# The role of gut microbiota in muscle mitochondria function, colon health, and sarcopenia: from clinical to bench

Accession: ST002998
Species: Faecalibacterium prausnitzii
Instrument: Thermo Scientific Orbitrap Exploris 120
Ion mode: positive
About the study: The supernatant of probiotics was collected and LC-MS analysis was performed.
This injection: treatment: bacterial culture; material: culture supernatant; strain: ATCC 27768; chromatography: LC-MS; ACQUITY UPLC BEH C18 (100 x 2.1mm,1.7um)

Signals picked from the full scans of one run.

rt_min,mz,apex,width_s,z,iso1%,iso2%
4.14,650.3,2.3e6,3,1,17,21
4.14,383.2,1.4e6,3,-,-,-
4.14,247.1,1.0e6,3,-,-,-
4.14,767.3,1.0e6,3,-,-,-
4.14,1135.5,1.0e6,3,1,65,-
4.14,411.2,9.7e5,5,-,-,-
4.14,650.8,9.6e5,5,-,-,-
4.14,560.2,9.3e5,3,-,-,-
4.14,527.2,8.0e5,5,-,-,-
4.14,459.2,6.8e5,5,-,-,-
4.14,548.3,5.0e5,3,-,-,-
4.14,445.2,4.9e5,6,-,-,-
4.14,442.2,4.6e5,4,-,-,-
4.14,787.4,4.5e5,4,-,-,-
4.14,793.4,3.7e5,3,-,-,-
4.14,671.3,3.5e5,5,-,-,-
4.14,885.4,3.4e5,3,-,-,-
4.14,84.9,2.4e5,3,-,-,-
4.14,620.3,2.3e5,5,-,-,-
4.15,504.2,2.9e6,3,1,24,-
4.15,386.2,1.3e6,4,-,-,-
4.15,400.2,8.8e5,3,-,-,-
4.15,221.1,7.8e5,3,-,-,-
4.15,197.1,7.7e5,5,-,-,-
4.15,629.4,7.6e5,3,1,35,-
4.15,422.2,7.5e5,3,-,-,-
4.15,349.1,7.4e5,3,-,-,-
4.15,853.4,5.1e5,5,-,-,-
4.15,672.4,4.1e5,4,-,-,-
4.15,322.1,4.0e5,5,1,30,-
4.15,497.2,3.8e5,4,-,-,-
4.15,203.1,3.4e5,4,-,-,-
4.15,812.4,3.0e5,5,-,-,-
4.15,214.0,2.8e5,9,-,-,-
4.15,537.3,2.3e5,9,-,-,-
4.15,346.1,2.3e5,5,-,-,-
4.16,173.0,3.5e6,3,-,-,-
4.16,463.2,3.2e6,3,-,-,-
4.16,657.8,1.7e6,5,-,-,-
4.16,390.2,1.2e6,3,-,-,-
4.16,99.0,1.1e6,3,-,-,-
4.16,319.2,9.9e5,3,-,-,-
4.16,329.2,5.3e5,3,-,-,-
4.16,977.5,5.2e5,5,1,63,-
4.16,978.0,4.8e5,5,1,43,-
4.16,834.4,4.4e5,2,1,60,-
4.16,574.3,4.0e5,5,-,-,-
4.16,841.4,3.1e5,5,1,54,-
4.16,195.0,2.9e5,4,-,-,-
4.16,725.4,2.8e5,11,-,-,-
4.16,260.6,2.7e5,3,-,-,-
4.16,1003.5,2.6e5,3,1,55,-
4.16,312.7,2.5e5,9,-,-,-
4.16,565.2,2.5e5,3,-,-,-
4.16,475.7,2.4e5,6,-,-,-
4.16,852.4,2.3e5,6,-,-,-
4.16,509.3,2.2e5,17,-,-,-
4.17,362.2,1.6e6,5,-,-,-
4.17,420.2,7.6e5,4,-,-,-
4.17,439.1,7.6e5,3,-,-,-
4.17,803.9,7.4e5,4,1,56,-
4.17,310.2,7.1e5,4,-,-,-
4.17,665.3,4.7e5,3,-,-,-
4.17,434.2,4.5e5,7,-,-,-
4.17,480.2,4.2e5,4,-,-,-
4.17,452.2,4.1e5,5,-,-,-
4.17,470.2,4.0e5,3,-,-,-
4.17,541.3,3.7e5,5,-,-,-
4.17,331.1,3.5e5,4,-,-,-
4.17,725.9,3.4e5,4,-,-,-
4.17,639.4,2.9e5,3,-,-,-
4.17,581.3,2.4e5,4,-,-,-
4.17,1002.5,2.4e5,3,-,-,-
4.17,571.2,2.4e5,13,-,-,-
4.18,376.1,3.4e6,3,-,-,-
4.18,324.1,2.6e6,5,-,-,-
4.18,345.2,2.3e6,4,1,13,-
4.18,430.2,1.7e6,3,-,-,-
4.18,661.3,1.7e6,3,1,33,8
4.18,112.1,8.1e5,4,-,-,-
4.18,483.3,7.6e5,4,-,-,-
4.18,260.2,7.5e5,5,-,-,-
4.18,804.4,6.4e5,4,-,-,-
4.18,344.2,4.4e5,3,-,-,-
4.18,348.2,4.3e5,13,-,-,-
4.18,395.7,3.3e5,6,-,-,-
4.18,398.2,3.0e5,5,-,-,-
4.19,640.3,2.3e6,3,1,35,-
4.19,683.4,2.0e6,3,1,31,-
4.19,335.1,1.4e6,3,-,-,-
4.19,632.2,1.3e6,3,-,-,-
4.19,501.7,1.2e6,3,-,-,-
4.19,584.3,8.3e5,5,-,-,-
4.19,302.1,8.0e5,3,-,-,-
4.19,303.2,7.2e5,6,-,-,-
4.19,306.2,7.0e5,4,-,-,-
4.19,499.1,7.0e5,3,-,-,-
4.19,501.3,5.5e5,3,-,-,-
4.19,321.1,5.0e5,3,-,-,-
4.19,849.4,4.4e5,4,-,-,-
